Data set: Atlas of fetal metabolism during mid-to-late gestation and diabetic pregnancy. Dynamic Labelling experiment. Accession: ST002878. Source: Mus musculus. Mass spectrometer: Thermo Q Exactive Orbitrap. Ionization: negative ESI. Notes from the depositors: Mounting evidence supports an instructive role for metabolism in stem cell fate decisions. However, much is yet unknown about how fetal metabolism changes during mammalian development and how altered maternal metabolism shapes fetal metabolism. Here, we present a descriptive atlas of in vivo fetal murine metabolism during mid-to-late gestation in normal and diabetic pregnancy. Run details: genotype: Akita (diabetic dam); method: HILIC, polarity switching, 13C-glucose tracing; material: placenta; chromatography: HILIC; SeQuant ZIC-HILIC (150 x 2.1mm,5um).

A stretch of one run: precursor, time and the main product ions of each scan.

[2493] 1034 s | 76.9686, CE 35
76.969:999 58.970:15 59.966:8 59.984:8

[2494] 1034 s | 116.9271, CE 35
116.927:999 99.924:226 73.028:93 94.991:42 90.008:27 60.992:24 100.925:15 71.049:10 99.007:8 72.968:7

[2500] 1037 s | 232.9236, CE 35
214.909:999 232.923:752 214.928:258 196.901:19 116.920:15 146.160:14 94.893:13

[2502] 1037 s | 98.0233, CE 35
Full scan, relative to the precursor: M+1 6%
98.023:999 68.994:48 70.028:22 60.935:14

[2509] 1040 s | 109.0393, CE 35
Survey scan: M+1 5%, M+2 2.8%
68.013:999 84.044:189 67.029:164 84.008:142 58.028:141 70.028:137

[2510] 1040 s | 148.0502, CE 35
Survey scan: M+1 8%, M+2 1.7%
106.040:999 122.034:529 65.997:522 81.044:365 65.013:333 107.024:292 123.019:266 122.023:262 92.024:243 91.882:231

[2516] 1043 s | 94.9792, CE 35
76.969:999 94.979:432 58.971:21 77.968:10

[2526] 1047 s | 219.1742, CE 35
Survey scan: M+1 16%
219.174:999 219.197:16 218.909:9

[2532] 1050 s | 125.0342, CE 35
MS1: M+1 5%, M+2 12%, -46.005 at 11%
125.034:999 67.029:394 65.997:314 82.039:164 120.046:140 83.024:137 68.944:112

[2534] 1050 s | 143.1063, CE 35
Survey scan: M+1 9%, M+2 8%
143.106:999 116.024:57 99.044:57 125.059:32 99.080:31 78.998:28 116.119:23

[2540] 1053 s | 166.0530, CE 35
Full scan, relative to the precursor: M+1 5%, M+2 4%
166.053:999 79.956:375 80.964:30 68.994:15

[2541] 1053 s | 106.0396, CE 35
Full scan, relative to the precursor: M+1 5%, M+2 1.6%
106.040:999 65.013:198 64.018:87 79.029:18 65.997:11

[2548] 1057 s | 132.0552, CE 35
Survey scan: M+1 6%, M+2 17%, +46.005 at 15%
115.919:999 65.013:623 91.029:618 106.039:583 107.024:331 92.024:232 115.002:189 92.013:168 65.997:166 107.035:160

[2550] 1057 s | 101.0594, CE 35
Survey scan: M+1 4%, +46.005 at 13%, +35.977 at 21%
101.059:999 56.994:59 60.992:37 83.023:11

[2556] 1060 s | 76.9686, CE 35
76.969:999 58.970:16 59.984:8 59.966:6

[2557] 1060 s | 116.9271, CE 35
116.927:999 99.924:213 73.028:80 90.008:45 94.992:33 60.991:18 99.007:11 100.924:9 86.106:7 65.974:6

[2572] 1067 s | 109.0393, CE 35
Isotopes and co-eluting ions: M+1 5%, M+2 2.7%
68.013:999 67.017:211 65.997:133 53.981:93

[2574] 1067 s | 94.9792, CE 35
76.969:999 94.979:414 58.970:25 77.968:12

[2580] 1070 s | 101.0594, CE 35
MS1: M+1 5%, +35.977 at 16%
53.946:999 83.061:946 86.975:896 65.019:859 59.012:858

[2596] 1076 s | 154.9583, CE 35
154.958:999 136.947:22 76.969:15

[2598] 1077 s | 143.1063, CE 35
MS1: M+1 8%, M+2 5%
143.106:999 99.044:52 78.998:36 125.059:36 116.024:33 101.070:29 99.080:28 73.028:26 115.930:23 93.088:20

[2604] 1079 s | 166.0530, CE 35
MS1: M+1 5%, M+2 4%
166.053:999 79.956:392 80.964:28 68.994:16

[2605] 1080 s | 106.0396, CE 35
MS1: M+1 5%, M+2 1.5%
106.040:999 65.013:203 64.018:88 65.997:14 79.029:12

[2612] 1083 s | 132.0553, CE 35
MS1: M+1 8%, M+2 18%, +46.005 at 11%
115.919:999 65.013:744 91.029:734 106.039:682 107.024:373 115.002:308 92.024:247 65.997:165 71.012:161 92.013:157

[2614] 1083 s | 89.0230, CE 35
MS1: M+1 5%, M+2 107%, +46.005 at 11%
89.023:999 60.992:63 65.012:43 71.012:41

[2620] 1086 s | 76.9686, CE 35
76.969:999 58.970:22 59.984:9 59.966:8

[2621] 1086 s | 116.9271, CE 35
116.927:999 99.924:217 73.028:102 90.008:63 94.992:44 60.992:24 99.007:10 100.925:8 64.018:8

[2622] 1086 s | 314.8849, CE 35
296.874:999 314.885:958 274.892:132 169.017:17

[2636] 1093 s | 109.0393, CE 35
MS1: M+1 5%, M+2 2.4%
68.013:999 67.017:180 67.028:131 58.028:126 57.952:118 59.987:114 69.044:109

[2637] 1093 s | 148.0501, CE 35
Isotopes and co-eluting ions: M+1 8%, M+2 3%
106.040:999 122.034:473 108.055:417 107.024:397 121.028:373 65.013:372 123.019:319 67.029:316 121.051:304 65.997:203

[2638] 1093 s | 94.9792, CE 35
76.969:999 94.979:419 58.970:23

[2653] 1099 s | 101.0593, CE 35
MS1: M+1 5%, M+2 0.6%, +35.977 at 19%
101.059:999 56.994:40 60.992:33 58.028:10 73.039:10

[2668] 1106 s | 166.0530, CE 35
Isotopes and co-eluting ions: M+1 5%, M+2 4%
166.053:999 79.956:397 80.964:29 68.994:12

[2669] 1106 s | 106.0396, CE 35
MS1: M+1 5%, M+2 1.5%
106.040:999 65.013:199 64.018:92 79.029:13 65.997:12

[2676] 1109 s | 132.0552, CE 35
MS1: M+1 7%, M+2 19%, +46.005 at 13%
115.919:999 106.039:811 91.029:784 65.013:603 115.002:366 107.023:325 65.997:207 82.039:198 80.964:197 92.024:173

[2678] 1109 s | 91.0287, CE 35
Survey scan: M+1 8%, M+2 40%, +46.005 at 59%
91.029:999 74.989:508 65.013:82 75.961:70 64.018:52 50.002:22 59.966:14 57.057:13

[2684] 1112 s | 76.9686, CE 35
76.969:999 58.970:21 59.984:10 59.966:6

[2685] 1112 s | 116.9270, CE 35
116.927:999 99.924:222 73.028:112 90.008:80 94.992:52 60.992:21 99.007:14 71.049:10 87.043:7 50.046:6

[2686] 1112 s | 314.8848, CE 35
296.874:999 314.884:887 274.892:111 302.699:18 309.684:18 248.095:18 64.059:15 143.844:15 50.930:13

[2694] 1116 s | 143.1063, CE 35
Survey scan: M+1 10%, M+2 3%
143.106:999 116.024:60 99.043:54 78.999:30 99.080:30 99.924:25 89.013:23 137.026:22

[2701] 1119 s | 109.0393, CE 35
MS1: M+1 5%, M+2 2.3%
68.013:999 67.017:181 67.029:154 83.048:118 83.024:112 65.997:110

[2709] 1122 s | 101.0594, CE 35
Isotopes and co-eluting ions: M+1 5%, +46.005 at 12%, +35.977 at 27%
78.896:999 93.093:898 53.978:894 59.013:866 94.991:863 98.013:852 92.125:816 56.906:788 59.888:787 71.959:782

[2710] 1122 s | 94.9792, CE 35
76.969:999 94.979:425 58.970:28 77.968:11

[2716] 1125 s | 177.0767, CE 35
162.062:999 140.167:885 97.978:879 109.039:790 62.994:767 99.883:748

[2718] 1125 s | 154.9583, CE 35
154.958:999 136.948:25 76.969:12 136.936:6 94.979:5

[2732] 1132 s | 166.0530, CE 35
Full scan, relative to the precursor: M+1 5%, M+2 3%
166.053:999 79.956:374 80.964:28 68.994:15 124.050:5

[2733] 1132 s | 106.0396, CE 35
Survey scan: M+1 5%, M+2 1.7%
106.040:999 65.013:209 64.018:95 65.997:14 79.029:14

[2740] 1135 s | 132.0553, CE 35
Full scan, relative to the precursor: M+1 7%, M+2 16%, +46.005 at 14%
115.919:999 65.013:829 106.040:795 91.029:771 107.023:429 92.024:307 82.039:213 67.029:208 115.001:188 105.044:167

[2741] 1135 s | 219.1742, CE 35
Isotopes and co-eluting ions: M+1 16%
219.174:999 91.174:15

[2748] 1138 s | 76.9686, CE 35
76.969:999 58.970:22 59.984:11 59.966:6

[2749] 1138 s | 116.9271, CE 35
116.927:999 99.924:214 73.028:115 90.008:68 94.991:43 60.992:29 72.968:16 100.924:9 75.059:6

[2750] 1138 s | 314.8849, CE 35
314.885:999 296.874:955 274.892:127 297.093:18 183.818:18 189.092:17 296.900:14

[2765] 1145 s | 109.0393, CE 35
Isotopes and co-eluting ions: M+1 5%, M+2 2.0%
68.013:999 58.028:159 83.024:138 81.044:119 67.017:119 67.029:98 85.122:89

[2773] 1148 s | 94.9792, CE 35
76.969:999 94.979:396 58.970:24

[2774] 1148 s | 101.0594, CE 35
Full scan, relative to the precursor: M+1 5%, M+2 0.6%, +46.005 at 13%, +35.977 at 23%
101.059:999 56.994:47 60.992:36 73.039:9 50.930:8

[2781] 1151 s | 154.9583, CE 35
154.958:999 136.947:28 76.969:12 136.990:6 136.936:5

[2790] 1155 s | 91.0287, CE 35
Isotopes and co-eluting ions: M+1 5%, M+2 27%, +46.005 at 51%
91.029:999 74.989:329 65.013:67 64.018:43 75.961:42 50.002:12

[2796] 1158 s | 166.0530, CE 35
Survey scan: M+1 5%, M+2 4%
166.053:999 79.956:405 80.964:37 68.994:12 124.050:5

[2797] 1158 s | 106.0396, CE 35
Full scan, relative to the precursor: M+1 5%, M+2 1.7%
106.040:999 65.013:190 64.018:80 65.997:21 79.029:14 66.008:6

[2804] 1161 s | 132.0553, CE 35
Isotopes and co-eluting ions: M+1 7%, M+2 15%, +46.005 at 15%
65.013:999 115.919:939 91.029:840 106.040:826 107.024:460 92.024:301 115.002:263 82.040:250 105.044:235 92.013:231
